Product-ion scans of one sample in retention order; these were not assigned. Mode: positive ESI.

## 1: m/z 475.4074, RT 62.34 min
+++ [30-100%]	419.321
+ [0-5%]	420.427

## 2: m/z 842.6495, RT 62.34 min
+++ [30-100%]	184.005
++ [5-30%]	787.460,783.769,544.284,578.763,504.204,824.716,503.309
+ [0-5%]	719.643,502.287,731.426,498.200,659.655

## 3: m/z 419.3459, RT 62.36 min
+++ [30-100%]	322.310,321.366,401.223,149.114
++ [5-30%]	167.103,402.703,107.009,175.131
+ [0-5%]	103.876

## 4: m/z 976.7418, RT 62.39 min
+++ [30-100%]	958.833
++ [5-30%]	634.653,633.660,958.169,652.648
+ [0-5%]	632.691

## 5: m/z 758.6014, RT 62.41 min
+++ [30-100%]	184.052
++ [5-30%]	294.270,635.476,640.152,671.003,589.637,634.495,445.470,292.786
+ [0-5%]	464.560,715.485,390.404

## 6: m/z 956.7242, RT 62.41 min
+++ [30-100%]	264.265
++ [5-30%]	282.275,252.265,265.269,632.625,616.631
+ [0-5%]	614.615,368.384

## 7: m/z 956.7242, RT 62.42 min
+++ [30-100%]	614.656,632.636,264.235
++ [5-30%]	616.686,794.735,602.675
+ [0-5%]	368.362,615.373

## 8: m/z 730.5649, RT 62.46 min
+++ [30-100%]	339.284
++ [5-30%]	367.315,392.287,294.311,184.070
+ [0-5%]	364.256,95.084,135.115,265.249,121.099

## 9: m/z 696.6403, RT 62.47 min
+++ [30-100%]	311.370,373.178
++ [5-30%]	681.684,376.345,328.297

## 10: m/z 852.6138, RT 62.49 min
+++ [30-100%]	711.700,184.047
++ [5-30%]	793.505,184.990,311.371,710.773,262.056,826.635
+ [0-5%]	740.472,669.631,754.733,567.035

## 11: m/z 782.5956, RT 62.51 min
+++ [30-100%]	391.315
++ [5-30%]	184.071,392.287,363.285,146.980,294.312,264.265,265.269,95.084,599.488
+ [0-5%]	393.331,109.100,420.321,121.100,135.115,93.069

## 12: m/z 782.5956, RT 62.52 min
+++ [30-100%]	602.679,601.785,620.787
++ [5-30%]	264.262,723.604,619.838,265.245,600.824,764.866,599.815,392.462,266.216,604.672,603.826,618.699
+ [0-5%]	355.664,607.865

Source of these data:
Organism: Homo sapiens
Mass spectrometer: LTQ Orbitrap Velos
Study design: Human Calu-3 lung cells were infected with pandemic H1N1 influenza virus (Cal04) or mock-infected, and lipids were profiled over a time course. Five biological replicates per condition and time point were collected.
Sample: strain: Calu-3; method: lipidomics LC-MS/MS, positive mode, C18 column, LTQ Orbitrap Velos; material: cultured lung cells, lipid extract; time: 24 h; extract: MPLEx chloroform/methanol, organic phase (lipids); treatment: pandemic H1N1 influenza virus (Cal04)
Study: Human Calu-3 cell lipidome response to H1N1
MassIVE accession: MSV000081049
